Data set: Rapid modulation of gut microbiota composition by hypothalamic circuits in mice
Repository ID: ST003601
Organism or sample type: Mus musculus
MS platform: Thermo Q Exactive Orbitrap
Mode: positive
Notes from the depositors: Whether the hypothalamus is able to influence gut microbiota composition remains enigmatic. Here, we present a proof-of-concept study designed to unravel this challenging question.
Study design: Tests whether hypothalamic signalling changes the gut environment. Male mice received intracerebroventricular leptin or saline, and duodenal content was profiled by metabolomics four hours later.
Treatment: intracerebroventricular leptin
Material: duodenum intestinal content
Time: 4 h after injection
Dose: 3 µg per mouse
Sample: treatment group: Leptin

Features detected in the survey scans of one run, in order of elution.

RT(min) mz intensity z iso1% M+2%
7.73 127.0502 5.8e4 - - -
7.79 188.1279 1.8e6 1 9 -
7.79 146.1175 1.5e6 - - -
7.79 162.0581 1.2e6 - - -
7.79 507.2730 1.0e6 - - -
7.79 297.1260 5.3e5 - - -
7.79 83.0805 4.7e5 - - -
7.79 101.0597 3.7e5 - - -
7.79 506.3244 2.3e5 - - -
7.79 447.2615 1.9e5 - - -
7.79 158.1175 1.4e5 - - -
7.79 113.0708 1.3e5 - - -
7.79 416.2638 9.1e4 - - -
7.79 97.0760 8.0e4 - - -
7.79 143.1178 7.9e4 - - -
7.79 87.0552 6.8e4 - - -
7.79 526.3591 6.7e4 - - -
7.79 89.0791 6.1e4 - - -
7.79 107.0604 5.0e4 - - -
7.79 133.0606 4.9e4 - - -
7.79 112.0869 4.7e4 - - -
7.84 222.0970 8.7e5 - - -
7.84 394.1791 6.4e5 - - -
7.84 204.0865 5.8e5 - - -
7.84 274.1757 3.4e5 - - -
7.84 187.1077 2.7e5 - - -
7.84 386.2168 2.7e5 - - -
7.84 201.1232 2.3e5 - - -
7.84 360.1944 2.2e5 - - -
7.84 206.0845 1.7e5 - - -
7.84 138.0551 1.5e5 - - -
7.84 160.1498 1.3e5 - - -
7.84 168.0653 1.2e5 - - -
7.84 168.1230 9.6e4 - - -
7.84 500.3433 9.1e4 - - -
7.84 171.1128 8.4e4 - - -
7.84 178.1224 7.4e4 - - -
7.84 219.0797 6.9e4 - - -
7.84 131.5334 6.5e4 - - -
7.84 126.0913 6.0e4 - - -
7.90 206.0445 1.8e6 - - -
7.90 314.2068 1.3e6 - - -
7.90 468.3443 1.2e6 - - -
7.90 493.2805 1.2e6 - - -
7.90 110.0200 9.5e5 - - -
7.90 268.1036 7.6e5 - - -
7.90 449.2752 6.6e5 - - -
7.90 343.2949 6.1e5 - - -
7.90 152.0566 5.8e5 - - -
7.90 122.0270 3.9e5 - - -
7.90 435.2597 3.8e5 - - -
7.90 128.0818 3.7e5 - - -
7.90 332.2063 1.9e5 - - -
7.90 102.1277 1.4e5 - - -
7.90 82.0526 1.2e5 - - -
7.90 498.3280 1.1e5 - - -
7.90 88.1119 1.1e5 - - -
7.90 126.0661 8.5e4 - - -
7.90 109.0760 8.3e4 - - -
7.90 179.0637 7.8e4 - - -
7.90 377.3237 7.5e4 - - -
7.90 111.0917 6.7e4 - - -
7.90 131.1178 6.7e4 - - -
7.90 138.9954 6.6e4 - - -
7.90 316.2127 6.4e4 - - -
7.90 222.1340 6.3e4 - - -
7.90 100.0392 5.8e4 - - -
7.95 265.1543 1.8e6 - - -
7.95 102.0913 1.8e6 1 5 -
7.95 88.0756 1.2e6 - - -
7.95 401.2754 1.2e6 1 19 -
7.95 166.0861 9.1e5 - - -
7.95 182.9850 9.0e5 - - -
7.95 120.0807 5.4e5 - - -
7.95 141.1134 4.7e5 - - -
7.95 64.0160 4.1e5 - - -
7.95 425.2751 3.1e5 - - -
7.95 105.0423 3.1e5 - - -
7.95 138.0912 2.6e5 - - -
7.95 445.3015 2.2e5 - - -
7.95 133.1052 2.2e5 - - -
7.95 79.9898 2.0e5 - - -
7.95 115.0865 1.9e5 - - -
7.95 139.0864 1.7e5 - - -
7.95 194.1173 1.6e5 - - -
7.95 197.0007 1.2e5 - - -
7.95 246.1333 1.2e5 - - -
7.95 111.0553 1.1e5 - - -
7.95 134.0811 1.1e5 - - -
7.95 120.1018 1.1e5 - - -
7.95 67.0292 9.2e4 - - -
7.95 69.0448 9.1e4 - - -
7.95 112.0757 8.9e4 - - -
7.95 124.0869 8.5e4 - - -
7.95 121.0648 8.0e4 - - -
7.95 486.3281 7.0e4 - - -
7.95 162.0760 6.8e4 - - -
7.95 147.0763 5.6e4 - - -
7.95 521.5115 4.8e4 - - -
7.95 68.0496 4.1e4 - - -
